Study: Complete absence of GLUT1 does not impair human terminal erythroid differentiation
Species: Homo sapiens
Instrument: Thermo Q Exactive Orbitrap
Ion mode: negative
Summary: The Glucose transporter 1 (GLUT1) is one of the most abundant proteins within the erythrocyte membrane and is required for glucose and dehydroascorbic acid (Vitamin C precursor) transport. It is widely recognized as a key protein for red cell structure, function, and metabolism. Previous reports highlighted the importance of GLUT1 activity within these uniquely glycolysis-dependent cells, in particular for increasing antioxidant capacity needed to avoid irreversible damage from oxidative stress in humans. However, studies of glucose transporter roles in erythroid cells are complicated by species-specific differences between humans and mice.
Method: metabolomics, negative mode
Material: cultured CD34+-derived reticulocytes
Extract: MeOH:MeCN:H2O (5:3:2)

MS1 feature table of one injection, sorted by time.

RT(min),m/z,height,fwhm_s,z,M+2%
0.06,118.925,5.9e3,4,-,-
0.09,162.967,8.8e3,3,-,-
0.09,78.957,5.5e3,3,-,-
0.09,250.145,1.7e3,3,-,-
0.12,142.948,1.4e3,18,-,-
0.12,163.002,1.3e3,20,-,-
0.13,78.917,4.8e3,3,-,-
0.13,118.925,4.6e3,5,-,-
0.13,90.008,1.7e3,8,-,-
0.13,299.044,1.4e3,7,-,-
0.13,80.915,4.5e3,4,-,-
0.13,803.195,1.8e3,4,-,-
0.14,523.080,1.6e3,8,-,-
0.15,135.893,1.7e4,23,-,-
0.15,114.933,1.3e4,8,-,-
0.15,91.020,8.4e3,5,-,-
0.15,106.040,5.1e3,5,-,-
0.15,137.890,5.1e3,5,-,-
0.15,76.968,5.0e3,6,-,-
0.15,137.023,4.7e3,6,-,-
0.15,152.885,3.6e3,6,-,-
0.15,94.028,2.2e3,4,-,-
0.15,152.938,2.1e3,3,-,-
0.15,207.897,1.8e3,10,-,-
0.15,165.018,1.6e3,11,-,-
0.15,126.904,1.5e3,25,-,-
0.15,184.889,1.5e3,6,-,-
0.15,350.870,1.5e3,2,-,-
0.16,150.888,1.1e4,2,-,-
0.16,162.967,7.9e3,4,-,-
0.16,99.924,4.1e3,13,-,-
0.16,82.039,1.7e3,7,-,-
0.17,145.049,2.4e3,5,-,-
0.17,158.089,2.3e3,21,-,-
0.17,656.159,1.6e3,8,-,-
0.17,138.889,1.4e3,6,-,-
0.18,127.075,1.6e3,26,-,-
0.18,115.050,1.4e3,2,-,-
0.18,204.903,1.4e3,8,-,-
0.19,198.865,1.5e3,9,-,-
0.19,230.045,1.5e3,4,-,-
0.19,199.097,1.3e3,7,-,-
0.20,118.925,4.9e3,3,-,-
0.22,272.901,1.9e3,17,-,-
0.22,137.034,1.6e3,17,-,-
0.22,402.883,1.4e3,11,-,-
0.23,84.989,2.2e4,3,-,-
0.23,91.020,7.5e3,13,-,-
0.23,76.968,5.8e3,19,-,-
0.23,134.972,5.3e3,4,-,-
0.23,111.007,1.8e3,17,-,-
0.23,582.140,1.8e3,6,-,-
0.23,731.176,1.7e3,27,-,-
0.24,78.917,2.5e3,4,-,-
0.24,144.922,1.8e3,12,-,-
0.24,114.933,1.3e4,4,-,-
0.24,177.985,1.8e3,5,-,-
0.25,290.924,1.7e3,13,-,-
0.25,140.985,1.4e3,15,-,-
0.25,378.922,1.4e3,10,-,-
0.26,262.852,1.4e3,4,-,-
0.27,147.019,1.5e3,20,-,-
0.28,194.988,2.3e3,20,-,-
0.28,248.895,1.6e3,9,-,-
0.28,236.861,1.5e3,5,-,-
0.28,164.034,1.4e3,9,-,-
0.29,90.008,2.0e3,8,-,-
0.29,656.160,1.7e3,8,-,-
0.29,508.122,1.6e3,19,-,-
0.30,210.848,1.5e3,9,-,-
0.30,200.954,1.5e3,4,-,-
0.30,150.888,9.0e3,3,-,-
0.30,178.858,2.2e3,24,-,-
0.30,163.039,1.9e3,23,-,-
0.30,159.978,1.5e3,12,-,-
0.30,237.916,1.4e3,4,-,-
0.31,184.915,2.7e3,10,-,-
0.31,155.045,1.8e3,5,-,-
0.32,84.989,2.2e4,7,-,-
0.32,102.955,1.2e4,14,-,-
0.32,114.933,1.2e4,10,-,-
0.32,118.925,5.4e3,12,-,-
0.32,118.941,1.4e3,10,-,-
0.33,117.054,4.2e3,21,-,-
0.36,158.977,9.9e3,12,-,-
0.36,162.967,9.3e3,18,-,-
0.36,134.972,6.1e3,8,-,-
0.36,99.924,4.3e3,5,-,-
0.36,174.955,3.9e3,15,-,-
0.36,157.011,3.2e3,16,-,-
0.36,197.003,2.0e3,10,-,-
0.36,213.055,1.8e3,27,-,-
0.36,149.060,1.6e3,18,-,-
0.36,269.861,1.6e3,8,-,-
0.36,108.044,1.5e3,10,-,-
0.36,284.267,1.4e3,4,-,-
0.36,151.039,5.5e3,14,-,-
0.36,150.001,2.1e3,9,-,-
0.36,248.939,1.7e3,13,-,-
0.36,128.958,1.6e3,21,-,-
0.36,157.049,1.4e3,5,-,-
0.37,183.102,2.5e3,5,-,-
0.37,239.077,1.9e3,15,-,-
0.37,199.097,1.7e3,9,-,-
0.37,132.980,1.3e3,8,-,-
0.38,507.121,4.4e3,14,-,-
0.38,173.081,3.2e3,9,-,-
0.38,169.086,2.7e3,16,-,-
0.38,152.938,2.2e3,15,-,-
0.38,324.914,2.0e3,18,-,-
0.38,387.097,1.7e3,13,-,-
0.38,346.055,1.7e3,7,-,-
0.38,298.047,1.5e3,4,-,-
0.38,173.994,1.5e3,7,-,-
0.38,181.071,1.4e3,11,-,-
0.39,134.972,5.2e3,3,-,-
0.39,160.934,4.5e3,10,-,-
0.39,655.159,2.6e3,23,-,-
0.39,201.025,2.1e3,5,-,-
0.39,87.018,1.8e3,18,-,-
0.39,96.976,1.6e3,8,-,-
0.40,122.031,2.7e3,18,-,-
0.40,200.888,1.7e3,20,-,-
0.40,250.145,1.5e3,8,-,-
0.41,157.086,2.0e4,19,-,-
0.41,99.924,5.0e3,7,-,-
0.41,220.918,4.1e3,9,-,-
0.41,188.887,2.2e3,2,-,-
0.41,730.178,2.1e3,26,-,-
0.41,304.964,2.0e3,5,-,-
0.41,250.910,1.9e3,5,-,-
0.41,168.972,1.8e3,13,-,-
0.41,145.049,1.7e3,8,-,-
0.41,177.888,1.7e3,15,-,-
0.41,288.887,1.7e3,4,-,-
0.41,351.203,1.7e3,23,-,-
0.41,240.881,1.6e3,13,-,-
0.41,208.097,1.6e3,6,-,-
0.41,138.997,1.4e3,11,-,-
0.41,176.883,1.4e3,7,-,-
0.41,241.062,1.4e3,10,-,-
0.42,290.924,1.5e3,10,-,-
0.42,671.100,1.4e3,6,-,-
0.42,581.140,2.5e3,4,-,-
0.42,276.908,1.6e3,18,-,-
0.43,84.989,2.0e4,9,-,-
0.43,100.002,3.0e3,14,-,-
0.43,160.975,2.7e3,14,-,-
0.43,445.084,1.4e3,9,-,-
0.44,463.113,1.9e3,11,-,-
0.45,134.972,5.2e3,5,-,-
0.45,212.849,1.7e3,14,-,-
0.46,150.888,9.5e3,4,-,-
0.46,137.890,4.8e3,15,-,-
0.46,152.885,4.1e3,16,-,-
0.46,228.030,1.9e3,13,-,-
0.46,522.082,1.9e3,8,-,-
0.46,210.917,1.8e3,12,-,-
0.46,151.050,1.5e3,11,-,-
0.47,127.013,1.8e3,24,-,-
0.48,239.077,1.8e3,4,-,-
0.49,401.998,3.0e3,3,-,-
0.50,685.095,5.1e4,2,-,-
0.50,358.018,1.7e4,3,-,-
0.50,441.969,1.6e4,2,-,-
0.50,216.853,1.1e4,3,-,-
0.50,410.031,8.5e3,2,-,-
0.50,308.915,7.6e3,3,-,-
0.50,86.023,3.7e3,2,-,-
0.50,217.853,2.5e3,3,-,-
0.51,284.041,4.6e4,3,1,-
0.51,641.131,4.5e4,2,-,-
0.51,159.526,4.4e4,4,2,-
0.51,128.526,2.0e4,4,-,-
0.51,601.009,1.4e4,3,-,-
0.51,444.069,1.3e4,2,-,-
0.51,629.985,1.0e4,2,-,-
0.51,647.130,1.0e4,2,-,-
0.51,326.060,1.0e4,3,-,-
0.51,480.093,6.7e3,2,-,-
0.51,632.119,5.9e3,2,-,-
0.51,929.075,5.0e3,2,-,-
0.51,765.139,4.1e3,2,-,-
0.52,286.068,5.1e4,5,-,-
0.52,172.060,3.7e4,4,1,-
0.52,96.968,3.4e4,2,-,-
0.52,660.058,2.8e4,3,1,-
0.52,849.039,1.6e4,3,-,-
0.52,438.082,1.3e4,3,-,-
0.52,682.039,1.2e4,3,-,-
0.52,294.993,1.0e4,3,-,-
0.52,266.900,1.0e4,2,-,-
0.52,137.531,9.4e3,3,-,-
0.52,688.045,6.8e3,2,-,-
0.52,625.148,6.2e3,2,-,-
0.52,592.019,5.4e3,2,-,-
0.52,396.994,4.0e3,2,-,-
0.52,390.115,3.5e3,2,-,-
0.52,302.907,3.4e3,2,-,-
0.52,433.121,3.2e3,2,-,-
0.53,402.994,4.7e4,5,-,-
0.53,364.877,3.9e4,3,1,-
0.53,85.028,2.8e4,1,-,-
0.53,440.010,2.6e4,2,-,-
0.53,284.911,2.6e4,3,-,-
0.53,482.961,2.4e4,5,-,-
0.53,633.126,2.3e4,4,-,-
0.53,488.044,2.2e4,2,-,-
0.53,877.103,1.5e4,2,-,-
0.53,604.947,1.5e4,3,-,-
0.53,534.071,1.4e4,2,-,-
0.53,827.057,1.3e4,3,-,-
0.53,561.907,1.1e4,4,-,-
0.53,596.085,1.1e4,2,-,-
0.53,346.866,1.1e4,3,-,-
0.53,387.035,1.0e4,2,1,-
0.53,340.993,9.9e3,4,-,-
0.53,594.004,9.9e3,3,-,-
0.53,552.892,9.7e3,2,-,-
0.53,113.023,8.1e3,3,-,-
0.53,528.037,7.9e3,2,-,-
0.53,540.976,7.6e3,3,-,-
0.53,793.928,7.2e3,3,-,-
0.53,514.038,6.9e3,2,-,-
0.53,573.963,6.0e3,2,-,-
0.53,290.945,6.0e3,2,-,-
0.53,549.952,5.8e3,2,-,-
0.53,764.049,5.6e3,2,-,-
0.53,570.037,5.6e3,2,-,-
0.53,376.099,5.0e3,3,-,-
0.53,324.918,4.8e3,2,-,-
0.53,296.999,4.4e3,2,-,-
0.53,213.063,4.3e3,2,-,-
0.53,376.043,3.4e3,2,-,-
0.53,338.066,4.7e4,5,1,-
0.53,246.940,3.3e4,4,-,-
0.53,402.045,2.9e4,2,1,-
0.53,771.947,2.4e4,3,1,-
0.53,339.992,2.4e4,4,-,-
0.53,620.020,2.2e4,4,-,-
0.53,184.954,2.0e4,2,-,-
0.53,290.967,2.0e4,5,-,-
0.53,434.006,1.5e4,3,-,-
0.53,638.127,1.3e4,2,1,-
0.53,384.900,1.3e4,3,-,-
0.53,568.008,1.3e4,2,-,-
0.53,436.955,1.2e4,2,-,-
0.53,628.056,1.2e4,2,-,-
0.53,292.945,1.2e4,2,-,-
0.53,206.967,1.1e4,2,-,-
0.53,309.506,9.7e3,3,-,-
0.53,202.949,9.2e3,2,-,-
0.53,196.884,8.8e3,2,-,-
0.53,306.960,8.0e3,3,-,-
0.53,136.963,7.6e3,3,-,-
0.53,370.978,7.3e3,2,-,-
0.53,198.040,4.9e3,2,-,-
0.53,582.107,4.3e3,2,-,-
0.53,100.932,3.8e3,3,-,-
0.53,99.007,3.5e3,3,-,-
0.53,508.995,3.5e3,2,-,-
0.53,490.072,3.3e3,2,-,-
0.53,136.039,3.3e3,4,-,-
0.54,580.091,2.5e4,2,-,-
0.54,450.944,1.9e4,3,-,-
0.54,709.116,1.9e4,4,-,-
0.54,219.011,1.7e4,2,-,-
0.54,408.108,1.6e4,5,-,-
0.54,372.984,1.3e4,3,-,-
0.54,377.012,1.2e4,3,-,-
0.54,213.001,1.1e4,2,-,-
0.54,306.067,1.1e4,2,-,-
0.54,248.934,9.5e3,3,-,-
0.54,691.981,7.7e3,2,-,-
0.54,583.016,5.8e3,2,-,-
0.54,216.909,5.6e3,2,-,-
0.54,478.960,5.2e3,2,-,-
0.54,294.940,5.0e3,2,-,-
0.54,169.065,4.4e3,3,-,-
0.54,148.990,2.6e3,3,-,-
0.55,566.050,3.8e4,4,-,-
0.55,194.926,3.6e4,2,-,-
0.55,536.068,9.3e3,3,-,-
0.55,310.969,7.3e3,2,-,-
0.55,368.999,3.8e3,3,-,-
0.55,440.022,2.3e4,2,-,-
0.55,344.916,1.2e4,3,-,-
0.55,130.997,6.2e3,3,-,-
0.56,356.989,3.5e4,3,-,-
0.56,282.916,2.2e4,3,-,-
0.56,524.981,2.1e4,3,-,-
0.56,137.890,2.0e4,3,-,-
0.56,394.111,1.7e4,2,-,-
0.56,158.024,1.7e4,3,-,-
0.56,445.015,1.2e4,3,-,-
0.56,359.005,9.0e3,3,-,-
0.57,399.046,4.6e4,5,-,-
0.57,266.956,4.3e4,5,-,-
0.57,275.008,4.2e4,5,-,-
0.57,603.965,3.3e4,2,-,-
0.57,275.125,2.8e4,2,-,-
0.57,318.094,2.5e4,4,-,-
0.57,384.911,2.5e4,3,-,-
0.57,236.023,2.1e4,5,-,-
0.57,388.944,2.0e4,5,-,-
0.57,247.057,1.9e4,4,-,-
0.57,210.028,1.9e4,4,-,-
0.57,72.991,1.8e4,2,-,-
0.57,188.055,1.8e4,2,-,-
0.57,380.015,1.7e4,4,-,-
0.57,167.977,1.5e4,4,-,-
0.57,174.040,4.0e4,2,-,-
0.57,302.533,3.9e4,4,-,-
0.57,130.997,3.7e4,2,-,-
0.57,521.983,3.3e4,4,-,-
0.57,282.962,3.1e4,2,-,-
0.57,436.966,3.1e4,2,-,-
0.57,308.978,3.0e4,2,-,-
0.57,182.996,2.7e4,4,-,-
0.57,450.118,2.7e4,2,-,-
0.57,840.044,2.6e4,2,-,-
0.57,288.838,2.4e4,2,-,-
0.57,226.995,1.9e4,5,-,-
0.57,567.052,1.9e4,3,-,-
0.57,229.046,1.8e4,3,-,-
0.57,67.017,1.7e4,2,-,-
0.57,415.034,1.7e4,2,-,-
0.57,296.982,1.6e4,1,-,-
0.57,355.064,1.5e4,1,-,-
0.57,109.039,1.4e4,2,-,-
0.57,334.879,1.3e4,2,-,-
0.57,175.932,1.3e4,3,-,-
0.57,458.947,1.1e4,2,-,-
0.58,303.094,4.7e4,2,-,-
0.58,333.059,4.7e4,2,-,-
0.58,379.069,2.4e4,1,-,-
0.58,442.017,2.4e4,4,-,-
0.58,230.006,2.4e4,2,-,-
0.58,258.062,2.3e4,2,-,-
0.58,258.038,2.1e4,2,-,-
0.58,404.053,2.1e4,1,-,-
0.58,192.893,1.9e4,2,-,-
0.58,234.061,1.8e4,2,-,-
0.58,447.031,1.6e4,1,-,-
0.58,536.915,1.5e4,2,-,-
0.58,454.976,1.3e4,2,-,-
0.58,532.841,1.2e4,2,-,-
0.58,445.052,1.1e4,2,-,-
0.58,343.091,4.1e4,2,-,-
0.58,488.877,3.8e4,1,-,-
0.58,387.117,3.7e4,2,-,-
0.58,460.179,2.6e4,2,-,-
0.58,525.073,2.5e4,2,-,-
0.58,276.083,2.3e4,2,-,-
0.58,523.998,2.2e4,2,-,-
0.58,254.913,2.0e4,2,-,-
0.58,195.810,1.7e4,2,-,-
0.58,305.044,1.4e4,3,-,-
0.59,274.104,3.8e4,2,-,-
0.59,388.065,2.7e4,2,-,-
0.59,391.094,2.5e4,1,-,-
0.59,189.051,5.0e4,2,-,-
0.59,114.018,4.7e4,2,-,-
0.59,80.962,4.0e4,4,-,-
0.60,75.007,4.7e4,2,-,-
0.60,200.055,4.4e4,2,-,-
0.60,573.108,3.8e4,2,-,-
0.60,448.003,3.5e4,2,-,-
0.60,159.964,3.5e4,2,-,-
0.60,117.927,3.4e4,4,-,-
0.60,124.990,3.3e4,3,-,-
0.60,248.978,2.7e4,1,-,-
0.61,129.091,4.4e4,3,-,-
0.61,193.064,3.9e4,3,-,-
0.62,254.926,5.1e4,2,-,-
0.62,494.928,4.8e4,2,-,-
0.62,258.931,4.1e4,1,-,-
0.62,246.874,3.6e4,2,-,-
0.62,171.019,3.3e4,3,-,-
0.62,200.972,3.1e4,2,-,-
0.62,162.018,2.8e4,3,-,-
0.62,239.077,4.8e4,2,-,-
0.62,312.864,4.8e4,4,-,-
0.62,362.981,4.8e4,1,-,-
0.62,459.056,4.5e4,1,-,-
0.62,364.939,4.3e4,2,-,-
0.62,416.953,4.2e4,2,-,-
0.62,633.147,4.0e4,1,-,-
0.62,502.999,3.9e4,1,-,-
0.62,572.944,3.7e4,1,-,-
0.62,336.947,3.5e4,2,-,-
0.62,501.009,3.3e4,1,-,-
0.62,172.022,3.3e4,1,-,-
0.62,381.008,3.1e4,1,-,-
0.62,527.043,3.0e4,2,-,-
0.62,136.006,2.6e4,1,-,-
0.62,378.955,2.6e4,1,-,-
0.62,350.963,2.6e4,2,-,-
0.62,134.046,2.3e4,5,-,-
0.62,446.943,1.9e4,2,-,-
